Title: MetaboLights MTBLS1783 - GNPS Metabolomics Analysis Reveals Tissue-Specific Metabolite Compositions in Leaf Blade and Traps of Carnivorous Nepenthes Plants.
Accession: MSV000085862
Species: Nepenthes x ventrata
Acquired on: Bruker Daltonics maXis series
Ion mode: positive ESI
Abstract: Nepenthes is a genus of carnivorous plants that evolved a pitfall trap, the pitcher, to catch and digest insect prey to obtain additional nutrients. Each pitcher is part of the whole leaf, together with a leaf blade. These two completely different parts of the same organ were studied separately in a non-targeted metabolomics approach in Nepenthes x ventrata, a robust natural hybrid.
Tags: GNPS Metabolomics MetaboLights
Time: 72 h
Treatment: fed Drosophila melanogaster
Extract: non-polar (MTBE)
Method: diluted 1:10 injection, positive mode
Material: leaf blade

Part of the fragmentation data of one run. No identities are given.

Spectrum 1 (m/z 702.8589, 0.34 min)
mass/charge: 90.976,94.868,158.963,226.951,362.922,363.931,376.941,430.911,458.940,488.870
Height: 0.433,0.111,0.357,1.000,0.141,0.085,0.081,0.343,0.081,0.071

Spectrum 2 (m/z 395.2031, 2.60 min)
mass/charge: 93.069,125.097,133.067,135.082,185.044,309.133,323.924,379.314,393.189,395.206
Height: 0.026,0.067,0.044,0.041,0.040,0.054,0.061,0.034,0.050,1.000

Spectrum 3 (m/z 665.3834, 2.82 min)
mass/charge: 123.044,167.107,501.311,502.327,503.332,504.343,549.303,559.075,663.378,665.388
Height: 0.073,0.073,0.104,0.282,0.078,0.275,0.100,0.093,0.100,1.000

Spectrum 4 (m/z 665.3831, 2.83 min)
mass/charge: 231.096,293.072,351.253,480.974,488.954,493.237,502.328,503.328,504.338,665.388
Height: 0.081,0.077,0.081,0.079,0.071,0.168,0.208,0.120,0.183,1.000

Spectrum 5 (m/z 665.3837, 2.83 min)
mass/charge: 432.101,502.330,503.341,504.335,505.334,506.344,547.291,575.832,663.376,665.388
Height: 0.062,0.374,0.162,0.195,0.068,0.064,0.077,0.060,0.130,1.000

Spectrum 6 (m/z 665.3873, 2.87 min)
mass/charge: 73.030,205.048,468.365,500.307,502.326,502.476,503.328,504.343,505.346,665.388
Height: 0.080,0.071,0.099,0.077,0.335,0.072,0.212,0.168,0.110,1.000

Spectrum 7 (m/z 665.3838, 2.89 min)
mass/charge: 180.114,231.103,302.178,337.234,353.264,487.441,502.326,503.332,504.343,665.387
Height: 0.083,0.077,0.072,0.088,0.090,0.070,0.315,0.308,0.107,1.000

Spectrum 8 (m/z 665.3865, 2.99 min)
mass/charge: 191.129,196.100,219.103,441.206,502.325,503.334,504.331,592.978,663.378,665.387
Height: 0.127,0.115,0.102,0.100,0.292,0.145,0.150,0.122,0.135,1.000

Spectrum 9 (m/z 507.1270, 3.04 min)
mass/charge: 107.092,173.933,284.813,302.914,317.081,318.090,345.075,346.079,347.866,460.778
Height: 0.070,0.064,0.047,0.047,0.208,0.079,1.000,0.211,0.077,0.042

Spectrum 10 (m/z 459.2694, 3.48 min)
mass/charge: 51.989,59.060,123.047,135.079,147.045,167.072,240.958,333.205,341.825,393.925
Height: 0.105,1.000,0.090,0.096,0.109,0.061,0.057,0.104,0.076,0.064

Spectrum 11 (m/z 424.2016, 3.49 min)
mass/charge: 96.918,123.081,189.060,204.035,218.154,263.075,277.179,288.928,379.424,424.203
Height: 0.133,0.178,0.142,0.111,0.107,0.196,0.196,0.151,0.098,1.000

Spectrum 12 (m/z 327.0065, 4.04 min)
mass/charge: 82.943,86.095,91.057,98.984,104.017,116.998,117.071,131.084,174.993,281.226
Height: 0.066,0.173,0.159,1.000,0.084,0.071,0.101,0.071,0.113,0.077

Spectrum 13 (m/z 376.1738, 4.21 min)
mass/charge: 90.977,105.032,149.020,149.061,150.064,201.890,202.881,240.973,320.934
Height: 0.151,0.315,0.052,1.000,0.164,0.119,0.071,0.086,0.065

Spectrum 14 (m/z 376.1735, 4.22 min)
mass/charge: 105.032,106.038,131.048,149.058,150.061,160.121,258.951,329.995
Height: 0.408,0.175,0.052,1.000,0.056,0.082,0.063,0.097

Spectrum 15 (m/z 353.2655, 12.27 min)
mass/charge: 86.098,91.053,112.999,151.148,158.964,195.112,212.103,247.160,265.144,353.266
Height: 0.136,0.333,0.079,0.060,0.074,0.074,0.055,0.065,0.074,1.000

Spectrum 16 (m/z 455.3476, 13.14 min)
mass/charge: 80.949,84.080,97.101,107.092,253.062,319.951,377.174,408.379,453.284,455.349
Height: 0.048,0.032,0.034,0.049,0.032,0.041,0.035,0.040,0.036,1.000

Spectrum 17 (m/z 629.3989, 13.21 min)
mass/charge: 57.071,62.943,109.102,157.085,158.966,195.134,298.193,542.223,560.845,629.400
Height: 0.103,0.070,0.093,0.093,0.098,0.121,0.101,0.065,0.108,1.000

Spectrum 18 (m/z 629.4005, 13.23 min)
mass/charge: 45.033,59.060,64.978,151.010,307.262,309.298,415.138,455.218,610.501,629.404
Height: 0.080,0.083,0.097,0.093,0.060,0.097,0.066,0.076,0.064,1.000

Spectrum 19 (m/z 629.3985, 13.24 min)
mass/charge: 83.050,99.044,148.033,221.018,229.994,433.061,445.266,561.795,621.209,629.403
Height: 0.091,0.113,0.057,0.076,0.042,0.055,0.070,0.057,0.047,1.000

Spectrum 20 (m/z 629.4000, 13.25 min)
mass/charge: 99.119,109.064,113.044,113.134,123.079,133.088,217.077,222.876,415.255,629.402
Height: 0.057,0.126,0.081,0.072,0.054,0.057,0.079,0.063,0.090,1.000

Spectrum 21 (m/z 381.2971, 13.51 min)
mass/charge: 45.034,57.074,69.069,71.089,86.117,109.061,133.085,195.126,196.122,381.300
Height: 0.208,0.102,0.111,0.127,0.124,0.124,0.208,0.113,0.097,1.000

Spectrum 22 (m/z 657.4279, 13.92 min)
mass/charge: 82.954,90.977,99.078,117.072,139.074,177.054,313.102,391.000,655.373,657.434
Height: 0.104,0.131,0.096,0.107,0.096,0.101,0.091,0.093,0.109,1.000

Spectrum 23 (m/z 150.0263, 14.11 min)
mass/charge: 65.039,66.043,93.034,111.043,121.029,121.038,121.065,122.032,122.072,150.026
Height: 1.000,0.083,0.143,0.061,0.991,0.824,0.041,0.168,0.042,0.128

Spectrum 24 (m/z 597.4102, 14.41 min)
mass/charge: 74.887,89.060,98.918,173.129,203.054,219.186,266.959,348.026,528.993,597.415
Height: 0.090,0.076,0.063,0.052,0.122,0.071,0.057,0.055,0.053,1.000

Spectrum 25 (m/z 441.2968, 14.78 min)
mass/charge: 57.069,84.088,91.054,117.057,184.072,205.193,222.961,233.166,335.295,441.297
Height: 0.108,0.094,0.103,0.123,0.092,0.121,0.092,0.078,0.101,1.000

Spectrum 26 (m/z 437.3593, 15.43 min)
mass/charge: 105.914,127.114,133.085,135.117,145.100,151.148,161.135,302.938,419.403,437.357
Height: 0.078,0.086,0.090,0.090,0.086,0.083,0.135,0.083,0.086,1.000

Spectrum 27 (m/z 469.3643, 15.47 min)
mass/charge: 62.059,85.101,111.045,129.054,187.036,195.126,316.963,433.348,467.360,469.364
Height: 0.058,0.045,0.068,0.039,0.037,0.039,0.036,0.039,0.044,1.000

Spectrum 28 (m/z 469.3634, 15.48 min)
mass/charge: 57.069,97.064,171.005,203.010,257.239,431.223,433.366,438.748,451.311,469.365
Height: 0.033,0.047,0.022,0.034,0.032,0.024,0.065,0.022,0.027,1.000

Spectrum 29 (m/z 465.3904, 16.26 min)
mass/charge: 45.032,59.060,98.068,119.085,125.061,258.188,329.242,334.242,421.125,465.391
Height: 0.056,0.073,0.075,0.054,0.046,0.039,0.052,0.047,0.058,1.000

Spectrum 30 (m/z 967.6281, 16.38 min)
mass/charge: 145.046,459.167,604.542,683.366,688.383,711.994,722.076,805.638,823.425,967.637
Height: 0.076,0.044,0.048,0.208,0.050,0.041,0.044,0.085,0.044,1.000

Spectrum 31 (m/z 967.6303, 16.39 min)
mass/charge: 163.066,265.243,341.299,471.780,622.567,682.353,683.363,684.359,806.571,967.638
Height: 0.064,0.063,0.041,0.047,0.033,0.033,0.049,0.031,0.053,1.000

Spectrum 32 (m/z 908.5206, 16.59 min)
mass/charge: 569.204,570.207,571.207,572.203,597.199,628.223,629.225,630.232,631.230,908.531
Height: 1.000,0.582,0.224,0.098,0.113,0.207,0.391,0.140,0.123,0.185

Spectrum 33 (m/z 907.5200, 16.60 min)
mass/charge: 569.205,570.207,571.210,597.202,601.231,628.221,629.224,630.234,631.229,907.523
Height: 1.000,0.628,0.249,0.143,0.103,0.168,0.321,0.189,0.071,0.225

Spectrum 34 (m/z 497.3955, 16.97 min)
mass/charge: 90.976,95.085,124.111,165.893,175.148,189.164,226.954,378.035,479.270,497.400
Height: 0.054,0.091,0.055,0.038,0.038,0.053,0.059,0.050,0.043,1.000

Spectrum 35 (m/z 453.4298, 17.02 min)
mass/charge: 57.032,57.042,57.068,69.071,101.058,109.102,111.044,125.130,126.972,453.433
Height: 0.130,0.130,0.176,0.204,0.153,0.189,0.153,0.125,0.112,1.000

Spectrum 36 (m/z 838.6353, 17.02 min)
mass/charge: 86.095,100.111,216.922,267.021,302.941,344.921,464.442,527.287,823.600,838.641
Height: 0.052,0.060,0.049,0.067,0.056,0.059,0.056,0.046,0.043,1.000

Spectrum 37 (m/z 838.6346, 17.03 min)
mass/charge: 205.160,217.077,226.950,266.167,286.813,313.844,371.168,393.036,402.848,838.640
Height: 0.068,0.065,0.046,0.089,0.046,0.068,0.070,0.101,0.048,1.000

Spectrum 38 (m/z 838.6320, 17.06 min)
mass/charge: 146.984,185.043,272.934,380.229,412.931,430.916,465.234,527.297,676.578,838.641
Height: 0.084,0.084,0.067,0.057,0.051,0.052,0.049,0.056,0.044,1.000

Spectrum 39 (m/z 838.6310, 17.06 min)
mass/charge: 168.992,205.144,284.270,327.062,349.312,414.857,510.118,511.192,820.618,838.640
Height: 0.051,0.064,0.062,0.054,0.049,0.062,0.057,0.059,0.044,1.000

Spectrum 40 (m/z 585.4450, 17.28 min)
mass/charge: 57.038,123.082,123.119,151.076,191.106,235.162,242.131,348.299,553.470,585.448
Height: 0.125,0.120,0.122,1.000,0.217,0.157,0.157,0.187,0.125,0.783

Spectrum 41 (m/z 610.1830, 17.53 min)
mass/charge: 73.047,91.058,147.064,149.044,221.081,239.094,266.998,355.069,356.070,610.186
Height: 1.000,0.333,0.406,0.408,0.522,0.256,0.750,0.849,0.529,0.683

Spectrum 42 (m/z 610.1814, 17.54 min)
mass/charge: 73.046,91.057,221.085,239.094,266.997,281.047,285.009,355.069,356.066,610.188
Height: 0.748,0.727,0.474,0.442,0.477,0.308,0.315,1.000,0.393,0.332

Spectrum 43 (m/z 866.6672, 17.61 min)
mass/charge: 283.266,314.181,334.843,597.886,674.335,809.558,847.129,864.434,864.698,866.674
Height: 0.090,0.103,0.064,0.106,0.106,0.082,0.072,0.072,0.080,1.000

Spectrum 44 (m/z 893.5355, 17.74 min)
mass/charge: 555.224,556.227,557.228,558.227,583.224,587.263,614.236,615.245,616.249,617.245
Height: 1.000,0.625,0.261,0.077,0.124,0.079,0.499,0.400,0.143,0.110

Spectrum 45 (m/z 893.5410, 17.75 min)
mass/charge: 319.160,555.222,555.282,556.227,557.232,583.221,584.225,614.241,615.245,616.243
Height: 0.072,1.000,0.067,0.342,0.121,0.210,0.073,0.223,0.270,0.295

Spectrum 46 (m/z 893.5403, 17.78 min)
mass/charge: 555.222,556.224,557.225,583.216,584.218,614.234,615.240,616.243,617.246,893.547
Height: 1.000,0.617,0.357,0.273,0.115,0.454,0.548,0.214,0.128,0.256

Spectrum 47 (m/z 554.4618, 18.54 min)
mass/charge: 45.032,57.071,206.919,216.926,294.936,354.118,361.103,365.193,426.211,554.460
Height: 0.215,0.139,0.099,0.122,0.112,0.119,0.109,0.182,0.139,1.000

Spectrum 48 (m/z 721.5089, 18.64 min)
mass/charge: 59.060,158.959,171.134,216.918,234.939,291.174,339.237,358.914,523.475,721.504
Height: 1.000,0.087,0.063,0.107,0.070,0.072,0.063,0.074,0.074,0.261

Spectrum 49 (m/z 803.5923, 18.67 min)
mass/charge: 59.061,62.984,99.115,216.921,244.078,362.223,379.221,499.313,503.389,803.596
Height: 0.154,0.140,0.146,0.115,0.110,0.140,0.173,0.228,0.135,1.000

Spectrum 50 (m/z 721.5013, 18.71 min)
mass/charge: 59.060,60.059,89.062,90.976,105.068,175.107,226.953,498.900,583.837,721.502
Height: 1.000,0.148,0.113,0.102,0.110,0.124,0.176,0.118,0.104,0.099

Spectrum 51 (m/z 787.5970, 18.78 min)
mass/charge: 85.107,89.061,159.114,177.101,185.075,226.947,240.967,244.124,629.383,787.609
Height: 0.107,0.115,0.096,0.093,0.134,0.123,0.096,0.093,0.087,1.000

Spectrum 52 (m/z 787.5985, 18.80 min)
mass/charge: 109.066,109.099,184.076,240.965,263.161,380.295,517.770,720.039,733.404,787.604
Height: 0.102,0.105,0.092,0.110,0.115,0.077,0.107,0.087,0.100,1.000

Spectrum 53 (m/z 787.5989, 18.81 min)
mass/charge: 97.101,191.178,267.034,400.976,401.223,451.230,476.355,514.133,637.790,787.604
Height: 0.096,0.051,0.073,0.078,0.067,0.078,0.055,0.050,0.058,1.000

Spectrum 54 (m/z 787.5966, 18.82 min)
mass/charge: 59.061,90.977,170.087,264.934,268.990,313.181,570.988,763.408,784.603,787.602
Height: 0.070,0.058,0.054,0.079,0.059,0.080,0.058,0.106,0.066,1.000

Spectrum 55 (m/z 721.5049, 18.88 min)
mass/charge: 59.008,59.016,59.061,80.948,172.981,450.892,506.935,604.463,664.449,721.507
Height: 0.104,0.106,1.000,0.095,0.086,0.071,0.073,0.145,0.076,0.153

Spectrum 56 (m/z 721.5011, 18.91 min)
mass/charge: 59.060,99.048,120.965,137.104,149.022,152.155,172.982,327.188,586.895,721.506
Height: 1.000,0.144,0.085,0.111,0.072,0.085,0.072,0.076,0.061,0.214

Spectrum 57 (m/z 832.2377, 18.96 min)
mass/charge: 73.045,149.045,239.099,267.000,281.054,355.070,356.069,359.028,429.090,832.245
Height: 0.211,0.338,0.368,0.371,0.429,1.000,0.249,0.310,0.231,0.284

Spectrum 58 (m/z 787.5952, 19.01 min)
mass/charge: 90.977,163.151,184.078,193.011,226.954,227.107,291.114,333.160,755.632,787.602
Height: 0.120,0.094,0.097,0.081,0.076,0.127,0.090,0.074,0.074,1.000

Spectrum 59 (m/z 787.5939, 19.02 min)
mass/charge: 151.151,189.090,226.099,257.082,381.005,421.223,447.960,463.199,592.249,787.603
Height: 0.070,0.083,0.102,0.087,0.081,0.092,0.085,0.081,0.075,1.000

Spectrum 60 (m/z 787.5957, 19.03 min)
mass/charge: 62.986,85.100,90.978,158.963,243.170,435.872,514.887,618.625,688.829,787.601
Height: 0.082,0.158,0.141,0.078,0.109,0.103,0.046,0.063,0.063,1.000

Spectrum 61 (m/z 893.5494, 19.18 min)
mass/charge: 538.235,538.984,539.241,540.245,541.248,570.251,583.227,615.258,616.255,893.562
Height: 0.047,0.024,1.000,0.432,0.064,0.020,0.030,0.139,0.040,0.256

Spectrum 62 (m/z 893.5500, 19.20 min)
mass/charge: 538.229,539.243,540.247,541.252,542.260,583.239,614.253,615.259,616.256,893.561
Height: 0.020,1.000,0.341,0.057,0.018,0.020,0.026,0.125,0.056,0.146

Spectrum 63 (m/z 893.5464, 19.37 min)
mass/charge: 196.124,539.243,540.246,541.249,542.222,583.242,615.259,616.259,617.257,893.559
Height: 0.053,1.000,0.315,0.074,0.084,0.058,0.158,0.080,0.053,0.126

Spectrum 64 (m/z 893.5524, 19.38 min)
mass/charge: 169.123,539.242,540.246,541.244,584.232,614.258,615.263,616.264,670.686,893.546
Height: 0.055,1.000,0.308,0.123,0.063,0.044,0.204,0.069,0.044,0.195

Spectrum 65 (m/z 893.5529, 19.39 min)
mass/charge: 166.060,305.093,527.223,539.243,540.250,541.254,615.257,616.253,794.383,893.542
Height: 0.061,0.050,0.061,1.000,0.224,0.113,0.151,0.061,0.057,0.066

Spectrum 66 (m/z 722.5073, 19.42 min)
mass/charge: 59.060,173.096,253.883,265.961,320.958,372.891,396.914,607.369,690.625,722.498
Height: 1.000,0.096,0.072,0.092,0.100,0.082,0.068,0.068,0.070,0.126

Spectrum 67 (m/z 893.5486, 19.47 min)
mass/charge: 59.061,97.101,539.241,540.247,541.252,571.271,615.264,616.268,617.262,893.559
Height: 0.046,0.046,1.000,0.478,0.112,0.047,0.264,0.098,0.059,0.165

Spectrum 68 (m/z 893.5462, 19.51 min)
mass/charge: 172.983,539.242,540.246,541.248,555.232,583.227,614.244,615.257,616.256,893.558
Height: 0.034,1.000,0.224,0.067,0.058,0.084,0.071,0.209,0.063,0.162

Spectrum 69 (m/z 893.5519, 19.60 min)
mass/charge: 223.171,311.093,312.985,539.245,540.250,541.258,584.234,615.258,616.265,893.563
Height: 0.056,0.092,0.073,1.000,0.465,0.100,0.094,0.248,0.097,0.251

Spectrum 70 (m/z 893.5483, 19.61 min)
mass/charge: 365.823,488.885,539.195,539.240,540.249,541.248,583.229,584.231,615.263,616.245
Height: 0.030,0.039,0.031,1.000,0.292,0.065,0.047,0.034,0.158,0.062

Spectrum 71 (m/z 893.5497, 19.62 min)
mass/charge: 59.060,98.919,177.123,179.148,539.241,540.247,570.262,615.258,616.262,893.559
Height: 0.059,0.073,0.067,0.055,1.000,0.497,0.059,0.179,0.116,0.139

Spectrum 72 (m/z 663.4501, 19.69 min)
mass/charge: 122.058,203.137,327.072,383.141,439.203,440.209,495.265,496.271,551.330,607.380
Height: 0.089,0.072,0.125,0.135,0.668,0.342,1.000,0.254,0.102,0.130

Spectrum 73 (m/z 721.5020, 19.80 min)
mass/charge: 59.061,81.041,140.073,158.966,226.951,296.996,376.938,397.273,419.193,721.511
Height: 1.000,0.107,0.104,0.101,0.164,0.120,0.098,0.134,0.145,0.142

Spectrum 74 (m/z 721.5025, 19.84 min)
mass/charge: 59.060,175.954,200.950,216.927,293.930,311.059,319.899,414.879,456.873,495.270
Height: 1.000,0.085,0.085,0.087,0.078,0.080,0.112,0.121,0.080,0.098

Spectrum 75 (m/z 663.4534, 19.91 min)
mass/charge: 57.070,146.981,240.967,331.931,383.142,439.204,440.204,495.266,496.270,663.454
Height: 0.149,0.106,0.100,0.120,0.398,0.884,0.127,1.000,0.369,0.411

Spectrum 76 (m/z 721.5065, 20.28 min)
mass/charge: 59.061,123.083,216.920,250.115,285.098,305.162,397.279,403.255,641.865,721.501
Height: 1.000,0.106,0.083,0.090,0.079,0.122,0.085,0.090,0.079,0.079

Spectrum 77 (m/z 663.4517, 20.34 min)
mass/charge: 235.131,383.137,439.206,440.203,495.268,496.277,551.334,552.332,607.397,663.458
Height: 0.104,0.290,0.508,0.165,1.000,0.311,0.165,0.153,0.267,0.666

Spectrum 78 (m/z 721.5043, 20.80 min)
mass/charge: 59.060,60.067,90.977,224.883,243.027,306.162,506.418,554.832,662.138,721.504
Height: 1.000,0.149,0.113,0.066,0.098,0.090,0.070,0.064,0.087,0.175

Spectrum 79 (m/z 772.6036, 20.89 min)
mass/charge: 71.094,158.968,191.036,216.924,294.129,423.192,495.437,498.454,576.845,772.606
Height: 0.298,0.298,0.397,0.404,0.263,0.277,0.284,0.270,0.326,1.000

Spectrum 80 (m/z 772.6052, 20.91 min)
mass/charge: 109.100,135.112,152.078,225.116,241.063,329.210,496.438,523.464,637.017,772.610
Height: 0.185,0.164,0.311,0.151,0.189,0.155,0.160,0.193,0.168,1.000

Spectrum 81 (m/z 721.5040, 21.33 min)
mass/charge: 59.061,74.095,137.130,153.091,187.109,226.948,246.914,285.041,389.283,721.500
Height: 1.000,0.115,0.111,0.108,0.101,0.117,0.097,0.092,0.099,0.129

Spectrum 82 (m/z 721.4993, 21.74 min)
mass/charge: 59.060,107.091,111.080,125.059,184.100,364.176,371.166,376.935,437.696,516.895
Height: 1.000,0.125,0.153,0.084,0.082,0.079,0.125,0.082,0.084,0.084

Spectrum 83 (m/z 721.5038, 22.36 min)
mass/charge: 59.060,161.021,173.111,177.128,216.920,259.141,317.907,470.856,484.974,499.118
Height: 1.000,0.071,0.088,0.081,0.086,0.088,0.081,0.109,0.116,0.083

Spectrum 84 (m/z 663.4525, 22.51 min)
mass/charge: 363.171,383.137,439.202,440.208,495.267,496.270,497.273,551.328,607.395,663.455
Height: 0.101,0.341,0.583,0.336,1.000,0.305,0.073,0.181,0.098,0.288

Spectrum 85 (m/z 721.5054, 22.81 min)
mass/charge: 59.060,60.090,133.998,137.133,226.951,249.921,261.111,447.085,719.649,721.509
Height: 1.000,0.105,0.118,0.077,0.109,0.102,0.091,0.091,0.059,0.077

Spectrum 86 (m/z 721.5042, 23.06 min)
mass/charge: 59.060,135.003,209.123,240.965,267.208,272.095,281.042,546.291,666.983,721.511
Height: 1.000,0.152,0.055,0.068,0.072,0.055,0.082,0.088,0.078,0.213

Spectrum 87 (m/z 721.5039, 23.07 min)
mass/charge: 59.060,165.054,173.053,234.968,240.973,267.063,323.149,393.205,495.257,609.597
Height: 1.000,0.136,0.095,0.092,0.177,0.103,0.095,0.092,0.103,0.090

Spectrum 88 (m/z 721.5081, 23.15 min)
mass/charge: 59.060,121.023,135.120,139.075,226.951,230.961,299.168,425.051,461.908,535.166
Height: 1.000,0.111,0.090,0.087,0.180,0.095,0.083,0.085,0.097,0.099

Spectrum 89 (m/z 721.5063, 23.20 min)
mass/charge: 59.023,59.061,99.044,147.119,153.179,211.096,219.041,581.056,586.027,677.246
Height: 0.147,1.000,0.106,0.091,0.086,0.088,0.106,0.108,0.111,0.088

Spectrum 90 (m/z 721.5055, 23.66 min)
mass/charge: 59.061,80.948,90.976,200.949,238.855,255.062,365.282,370.046,420.886,721.513
Height: 1.000,0.101,0.210,0.073,0.124,0.078,0.098,0.067,0.073,0.171

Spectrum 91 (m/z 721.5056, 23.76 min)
mass/charge: 59.060,60.065,64.979,79.053,90.977,254.989,273.027,328.922,492.127,521.151
Height: 1.000,0.123,0.071,0.121,0.060,0.073,0.073,0.073,0.077,0.069

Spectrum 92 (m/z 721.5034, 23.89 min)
mass/charge: 59.061,172.982,189.126,191.038,230.939,284.996,293.140,301.102,304.966,360.959
Height: 1.000,0.208,0.092,0.097,0.134,0.089,0.089,0.087,0.097,0.104

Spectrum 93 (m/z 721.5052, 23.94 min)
mass/charge: 59.060,60.082,90.978,135.001,226.233,226.958,420.891,510.277,521.145,721.499
Height: 1.000,0.075,0.113,0.096,0.099,0.063,0.073,0.087,0.063,0.101

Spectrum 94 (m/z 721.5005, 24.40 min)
mass/charge: 59.061,87.042,90.977,128.952,227.978,287.200,352.898,381.008,551.318,663.450
Height: 1.000,0.105,0.089,0.102,0.115,0.105,0.110,0.102,0.094,0.125

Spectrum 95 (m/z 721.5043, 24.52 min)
mass/charge: 59.061,109.099,158.964,170.973,285.909,329.244,506.923,507.332,615.800,664.456
Height: 1.000,0.114,0.090,0.090,0.093,0.128,0.096,0.141,0.093,0.093

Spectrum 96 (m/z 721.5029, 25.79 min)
mass/charge: 59.061,60.065,106.953,158.967,172.978,226.949,247.991,264.925,331.235,691.896
Height: 1.000,0.173,0.087,0.081,0.065,0.177,0.065,0.067,0.071,0.103

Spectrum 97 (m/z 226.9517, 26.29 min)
mass/charge: 68.052,82.066,89.063,90.976,91.054,100.109,109.124,121.100,127.086,139.044
Height: 0.111,0.104,0.096,1.000,0.221,0.100,0.087,0.089,0.087,0.087

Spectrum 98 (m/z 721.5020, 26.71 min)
mass/charge: 59.060,90.975,134.023,158.964,218.921,226.955,244.978,383.135,400.901,516.875
Height: 1.000,0.106,0.081,0.123,0.130,0.224,0.106,0.076,0.094,0.081

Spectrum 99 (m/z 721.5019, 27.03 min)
mass/charge: 59.061,104.996,125.060,127.075,157.100,230.941,269.001,431.274,509.144,721.503
Height: 1.000,0.116,0.150,0.111,0.158,0.150,0.124,0.093,0.093,0.119

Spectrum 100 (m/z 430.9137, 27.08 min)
mass/charge: 81.033,89.058,90.976,98.985,107.047,158.964,226.952,234.124,234.158,415.251
Height: 0.161,0.135,1.000,0.115,0.119,0.248,0.429,0.103,0.087,0.112

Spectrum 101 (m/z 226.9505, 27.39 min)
mass/charge: 90.977,91.055,92.067,95.048,100.114,105.045,113.057,123.126,126.100,127.078
Height: 1.000,0.344,0.098,0.102,0.082,0.125,0.114,0.159,0.091,0.096

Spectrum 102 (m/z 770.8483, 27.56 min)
mass/charge: 71.048,113.095,158.963,226.951,227.956,240.966,362.923,430.908,498.904,566.890
Height: 0.080,0.096,0.503,1.000,0.100,0.098,0.080,0.244,0.185,0.162
